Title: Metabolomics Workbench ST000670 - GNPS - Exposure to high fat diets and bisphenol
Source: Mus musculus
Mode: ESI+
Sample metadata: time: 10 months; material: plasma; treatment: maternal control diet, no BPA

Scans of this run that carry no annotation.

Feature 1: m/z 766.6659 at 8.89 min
[88.113,8] [357.203,10] [725.546,100] [725.624,8] [725.745,5] [766.670,46]

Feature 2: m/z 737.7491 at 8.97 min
[88.113,31] [264.269,4] [383.368,2] [384.373,2] [579.536,1] [614.621,1] [632.631,18] [650.641,8] [664.657,6] [673.628,9] [682.606,3] [682.669,10] [702.586,2] [720.588,2] [737.747,100]

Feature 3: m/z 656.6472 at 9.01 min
[264.268,31] [282.279,5] [439.375,6] [614.619,7] [632.568,18] [632.634,81] [656.646,100]

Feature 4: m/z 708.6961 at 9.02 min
[59.062,21] [339.288,5] [395.351,6] [411.347,4] [435.349,4] [575.502,3] [579.534,81] [632.634,4] [656.650,4] [659.594,13] [694.536,13] [694.629,6] [708.696,100]

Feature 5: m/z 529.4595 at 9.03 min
[57.072,2] [117.093,1] [139.119,2] [147.043,3] [149.059,1] [161.093,3] [165.054,2] [203.106,1] [203.130,1] [217.159,2] [219.173,12] [221.114,3] [233.187,4] [235.168,15] [235.190,1] [259.169,4] [312.263,4] [417.332,2] [487.451,9] [512.349,3] [512.479,2] [529.458,100]

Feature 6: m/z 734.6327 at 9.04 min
[88.113,5] [184.073,43] [235.169,3] [369.349,3] [383.366,9] [435.346,19] [437.359,21] [463.382,3] [487.454,3] [529.375,2] [529.461,25] [573.484,4] [601.518,15] [616.180,9] [627.263,3] [674.228,3] [699.583,3] [716.669,2] [717.604,6] [717.634,2] [732.246,3] [734.630,100]

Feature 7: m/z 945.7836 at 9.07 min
[597.484,5] [599.500,20] [601.519,5] [879.741,63] [897.751,3] [914.774,23] [915.705,3] [945.774,100]

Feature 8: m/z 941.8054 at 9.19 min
[184.073,8] [906.759,10] [919.733,100] [941.798,61]

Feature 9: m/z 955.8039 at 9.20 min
[59.063,2] [184.073,4] [602.518,4] [906.757,10] [919.733,13] [938.749,2] [941.722,18] [941.795,51] [955.800,100]

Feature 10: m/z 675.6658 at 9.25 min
[360.351,61] [640.624,100] [641.688,11] [641.909,4] [642.069,5] [642.108,5] [642.277,15] [642.475,10] [642.665,7] [642.875,4] [658.637,7] [675.661,13]

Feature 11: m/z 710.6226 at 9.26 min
[411.346,4] [680.617,15] [703.571,5] [703.694,100] [710.627,16]

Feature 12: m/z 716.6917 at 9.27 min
[59.062,17] [343.223,7] [703.694,5] [711.566,100] [716.687,47]

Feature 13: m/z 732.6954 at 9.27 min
[184.070,5] [343.221,4] [703.692,6] [711.565,100] [716.578,4] [716.689,73] [732.694,24]

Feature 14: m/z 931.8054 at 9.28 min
[786.602,22] [921.749,100] [922.006,5] [931.799,12]

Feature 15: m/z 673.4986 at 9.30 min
[147.117,5] [259.246,4] [303.233,6] [358.341,5] [367.335,5] [369.351,87] [370.357,11] [371.360,6] [638.612,36] [641.631,100] [671.578,56]

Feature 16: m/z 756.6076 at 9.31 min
[184.072,6] [337.242,2] [355.251,12] [369.350,3] [373.265,7] [415.306,2] [416.306,2] [437.364,2] [439.375,4] [463.375,7] [491.410,3] [575.501,4] [671.584,2] [680.625,2] [696.580,34] [701.600,2] [736.640,17] [745.605,2] [745.631,6] [745.708,8] [745.739,7] [756.606,100]

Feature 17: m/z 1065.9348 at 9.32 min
[149.023,11] [279.159,5] [360.351,4] [391.284,100] [599.500,18] [601.517,17] [603.532,4] [640.626,58] [675.661,26] [881.754,49] [916.792,21] [917.709,4] [1048.865,5] [1065.937,20]

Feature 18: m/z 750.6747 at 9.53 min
[88.113,18] [277.214,2] [295.227,4] [369.352,19] [451.381,1] [453.393,1] [477.393,1] [549.489,2] [575.503,1] [577.515,1] [607.396,1] [663.452,2] [663.566,8] [750.672,100]

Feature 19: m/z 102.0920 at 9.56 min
[58.067,6] [60.047,100] [60.083,61] [102.092,37]

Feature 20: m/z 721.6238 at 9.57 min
[59.062,21] [251.054,9] [343.224,10] [369.346,8] [411.345,30] [413.262,14] [419.245,7] [429.368,20] [439.377,63] [451.212,12] [467.406,23] [475.299,13] [492.404,23] [495.437,38] [523.470,10] [551.505,15] [579.527,10] [580.533,7] [616.170,7] [712.570,99] [712.642,87] [721.619,100]

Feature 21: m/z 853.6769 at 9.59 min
[759.569,4] [782.574,8] [812.617,24] [817.609,100] [817.703,13] [853.684,21]

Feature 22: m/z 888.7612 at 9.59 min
[567.442,4] [573.488,3] [575.501,17] [577.515,8] [589.483,8] [591.495,9] [597.483,3] [599.503,2] [601.515,6] [615.497,17] [617.517,2] [623.502,3] [782.570,5] [787.613,3] [812.625,8] [817.606,40] [817.700,5] [853.596,3] [853.698,38] [871.688,8] [871.739,12] [888.756,100]

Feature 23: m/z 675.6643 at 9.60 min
[360.352,15] [478.387,68] [616.176,49] [640.628,100] [675.673,9]

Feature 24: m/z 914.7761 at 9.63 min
[575.502,6] [577.517,9] [578.521,10] [599.502,4] [601.516,11] [603.531,6] [604.531,4] [615.495,11] [617.512,7] [879.739,5] [895.732,99] [897.750,16] [914.770,100]

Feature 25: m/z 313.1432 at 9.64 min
[62.982,6] [88.117,7] [91.053,61] [117.070,8] [149.022,100] [205.093,26] [261.114,21] [261.136,8]

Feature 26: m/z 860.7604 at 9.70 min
[549.486,6] [573.486,7] [575.500,9] [601.516,11] [603.535,4] [758.563,5] [840.703,16] [845.661,100] [845.739,14]

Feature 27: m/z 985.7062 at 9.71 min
[291.231,9] [599.504,3] [655.492,11] [866.727,6] [871.677,57] [963.726,73] [980.278,17] [980.755,16] [985.708,100]

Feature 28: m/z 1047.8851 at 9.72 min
[184.073,12] [871.684,17] [963.727,20] [980.275,7] [980.769,5] [985.710,100] [1047.882,59]

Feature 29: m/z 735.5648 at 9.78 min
[184.072,6] [369.354,4] [391.285,7] [478.386,100] [617.184,6] [735.567,60]

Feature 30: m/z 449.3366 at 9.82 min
[59.063,13] [165.090,20] [205.120,4] [411.367,6] [413.266,16] [429.371,100] [449.335,12]

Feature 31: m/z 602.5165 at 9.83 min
[88.113,33] [143.015,11] [143.034,4] [161.023,4] [329.211,36] [347.233,16] [383.329,15] [401.359,10] [413.255,4] [429.376,60] [449.333,7] [449.361,9] [510.350,6] [515.349,21] [515.411,100] [532.387,12] [532.435,24] [602.508,29]

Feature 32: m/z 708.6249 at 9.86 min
[367.334,7] [369.351,100] [370.353,8] [371.361,5] [673.591,9] [706.607,16] [708.623,61]

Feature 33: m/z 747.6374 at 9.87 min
[59.062,14] [184.073,5] [369.348,53] [370.353,7] [439.378,25] [467.411,57] [495.434,12] [523.471,29] [551.501,28] [579.535,11] [673.592,8] [673.612,4] [706.612,4] [708.626,60] [740.574,4] [740.598,5] [740.670,100] [747.635,79]

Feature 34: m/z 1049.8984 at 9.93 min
[184.073,15] [337.275,3] [623.502,13] [647.502,24] [671.501,3] [951.741,4] [968.769,53] [1031.905,3] [1049.898,100]

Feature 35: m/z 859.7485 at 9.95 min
[59.062,13] [547.472,4] [559.471,17] [561.487,9] [573.484,11] [585.487,4] [597.486,5] [599.501,15] [601.523,3] [839.712,7] [856.737,56] [859.749,100]

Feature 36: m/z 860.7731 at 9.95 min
[59.062,61] [60.083,5] [184.072,10] [547.462,5] [559.470,34] [561.484,24] [562.486,11] [563.492,7] [573.485,16] [585.490,4] [587.493,5] [597.512,4] [599.502,30] [602.515,5] [758.570,24] [821.707,8] [839.712,18] [842.716,6] [856.739,100]

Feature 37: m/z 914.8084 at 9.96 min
[88.113,19] [575.503,3] [577.519,12] [599.498,1] [601.520,1] [641.517,2] [860.758,1] [885.698,3] [888.711,2] [888.743,1] [888.799,9] [897.755,1] [902.718,26] [902.808,9] [914.809,100]

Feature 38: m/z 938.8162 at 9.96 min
[88.113,19] [577.520,12] [578.523,9] [642.516,3] [902.715,3] [914.806,26] [915.684,38] [915.813,76] [938.809,100]

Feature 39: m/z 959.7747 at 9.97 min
[203.180,5] [269.227,5] [337.274,19] [599.502,31] [623.502,100] [647.502,28] [927.734,11] [944.765,29] [959.782,9]

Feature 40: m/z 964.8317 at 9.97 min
[88.113,23] [337.274,2] [573.482,1] [575.498,2] [599.504,6] [601.512,1] [623.502,25] [647.501,6] [653.551,1] [899.664,1] [899.716,1] [927.745,5] [944.770,10] [959.662,1] [959.713,3] [959.784,16] [959.973,1] [964.826,100]

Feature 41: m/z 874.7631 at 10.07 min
[184.073,2] [509.456,3] [533.456,3] [535.468,3] [547.469,3] [561.483,2] [574.486,3] [575.495,10] [576.498,9] [577.504,10] [578.511,3] [579.513,2] [599.492,2] [600.497,4] [601.507,6] [602.511,5] [603.514,4] [787.602,2] [806.567,12] [806.724,14] [857.739,10] [874.765,100]

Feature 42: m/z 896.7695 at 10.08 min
[245.226,5] [261.221,5] [263.236,12] [319.263,4] [337.273,11] [525.464,4] [573.486,5] [597.484,25] [599.498,100] [600.522,17] [600.896,4] [600.933,5] [601.096,10] [601.287,10] [601.510,21] [617.511,5] [625.516,6] [861.729,15] [879.735,90] [893.894,9] [896.761,68]

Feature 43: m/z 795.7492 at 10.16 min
[495.438,22] [496.442,25] [521.455,75] [522.458,100] [523.470,42] [524.473,56] [549.486,52] [550.489,83] [551.501,6] [552.505,9] [577.517,13] [578.521,24]

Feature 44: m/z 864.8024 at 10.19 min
[559.471,6] [561.487,35] [563.500,8] [573.486,6] [575.502,6] [577.516,5] [585.484,11] [587.500,6] [599.502,18] [601.516,8] [840.815,4] [841.724,10] [858.748,100]

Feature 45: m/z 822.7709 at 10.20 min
[521.454,6] [522.458,19] [523.466,30] [524.474,39] [525.478,37] [547.472,21] [548.474,74] [549.479,100] [550.490,58] [551.494,64] [575.502,13] [576.506,53] [577.509,71] [578.521,8] [579.524,10] [805.715,7]

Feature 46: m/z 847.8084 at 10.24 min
[547.470,19] [548.474,35] [549.486,51] [550.488,82] [573.486,52] [574.488,92] [575.500,64] [576.503,100] [577.514,5] [578.520,7] [601.517,12] [602.520,31] [830.729,23] [845.038,4]

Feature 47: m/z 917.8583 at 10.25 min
[88.113,100] [89.117,11] [264.268,27] [265.272,7] [549.486,24] [575.502,67] [576.501,6] [577.512,12] [578.527,4] [599.500,15] [603.533,8] [604.538,5] [605.545,6] [612.609,25] [613.614,13] [623.496,19] [625.529,5] [637.421,5] [879.748,10] [896.767,7]

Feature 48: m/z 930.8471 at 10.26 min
[102.128,28] [264.269,5] [575.498,6] [916.827,38] [917.688,18] [917.831,100] [930.839,83]

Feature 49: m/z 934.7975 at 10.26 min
[264.268,15] [587.499,7] [589.515,12] [612.604,16] [613.518,7] [916.842,100] [917.758,4] [917.834,20] [930.748,15] [930.837,25]

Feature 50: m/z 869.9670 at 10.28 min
[184.072,18] [287.236,7] [339.287,5] [523.474,48] [547.471,8] [549.487,18] [551.495,25] [571.462,6] [573.479,29] [575.503,13] [575.523,5] [577.515,42] [597.487,19] [597.503,8] [599.498,17] [603.543,8] [625.468,13] [625.513,9] [782.541,25] [782.569,100] [783.561,20] [853.727,15]

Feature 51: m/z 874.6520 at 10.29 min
[573.487,6] [574.491,22] [575.500,56] [576.505,100] [577.509,93] [578.521,12] [579.525,12] [599.503,19] [600.506,67] [601.510,76] [602.522,18] [603.525,21] [839.738,6] [857.749,65] [871.971,5]

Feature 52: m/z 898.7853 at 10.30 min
[245.226,4] [261.221,4] [263.237,12] [265.253,5] [337.273,8] [339.289,8] [573.484,4] [575.500,28] [599.497,79] [600.521,5] [601.100,6] [601.513,96] [602.544,13] [603.116,9] [603.310,5] [603.525,17] [625.515,23] [627.532,14] [863.745,18] [881.751,100] [895.904,9] [898.777,64]

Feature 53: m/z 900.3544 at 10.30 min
[575.500,5] [576.506,8] [577.508,5] [599.501,34] [600.505,73] [601.512,86] [602.519,100] [603.523,55] [604.536,5] [626.521,6] [627.526,6] [865.753,5] [882.761,24] [883.763,48]

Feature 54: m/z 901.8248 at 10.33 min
[575.500,6] [576.505,15] [577.510,17] [578.512,11] [597.864,8] [599.502,8] [600.505,30] [601.511,68] [602.518,98] [603.525,100] [604.529,79] [605.539,8] [606.542,6] [626.522,7] [627.525,17] [628.531,19] [629.535,6] [630.545,5] [866.754,10] [881.756,33] [884.769,98] [898.900,6]

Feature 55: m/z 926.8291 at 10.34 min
[575.500,6] [576.506,16] [577.509,16] [578.514,5] [579.522,5] [600.505,8] [601.516,22] [602.522,40] [603.525,41] [625.518,12] [626.522,40] [627.528,61] [628.537,43] [629.541,51] [652.534,6] [653.541,8] [654.553,6] [655.555,9] [891.771,10] [904.742,48] [909.781,100] [923.833,6]

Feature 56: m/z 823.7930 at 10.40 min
[523.471,15] [524.475,27] [549.487,47] [550.492,100] [551.503,13] [552.507,26] [577.518,15] [578.522,39]

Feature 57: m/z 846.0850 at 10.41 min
[523.468,16] [524.474,29] [549.485,51] [550.489,100] [551.500,15] [552.503,30] [577.518,16] [578.519,40] [823.755,62]

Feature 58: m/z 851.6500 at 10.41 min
[549.485,23] [550.490,22] [551.495,50] [552.498,35] [553.508,17] [554.511,11] [575.500,34] [576.506,37] [577.511,100] [578.515,79] [579.524,34] [580.527,27] [603.532,5] [605.538,5] [606.542,4] [834.750,4]

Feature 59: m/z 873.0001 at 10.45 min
[203.178,6] [269.224,6] [287.235,11] [313.274,11] [551.501,100] [552.508,5] [573.487,22] [575.500,88] [576.501,4] [577.518,18] [599.501,91] [601.517,30] [837.731,7] [855.737,33]

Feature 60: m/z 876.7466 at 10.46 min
[575.500,40] [576.503,82] [577.507,100] [578.518,69] [579.521,63] [601.516,33] [602.519,82] [603.522,89] [604.536,13] [605.538,14] [841.750,4] [859.762,28] [873.977,5]

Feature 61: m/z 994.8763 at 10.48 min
[88.113,20] [944.856,79] [994.872,100]

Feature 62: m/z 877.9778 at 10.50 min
[369.350,7] [575.502,11] [576.504,45] [577.510,95] [578.515,100] [579.524,70] [580.527,52] [601.516,8] [602.521,39] [603.524,83] [604.528,75] [605.537,10] [606.544,7] [860.765,22]

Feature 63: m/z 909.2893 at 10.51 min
[575.499,12] [577.514,25] [599.498,16] [601.515,100] [603.530,73] [627.530,29] [629.547,4] [883.765,7]
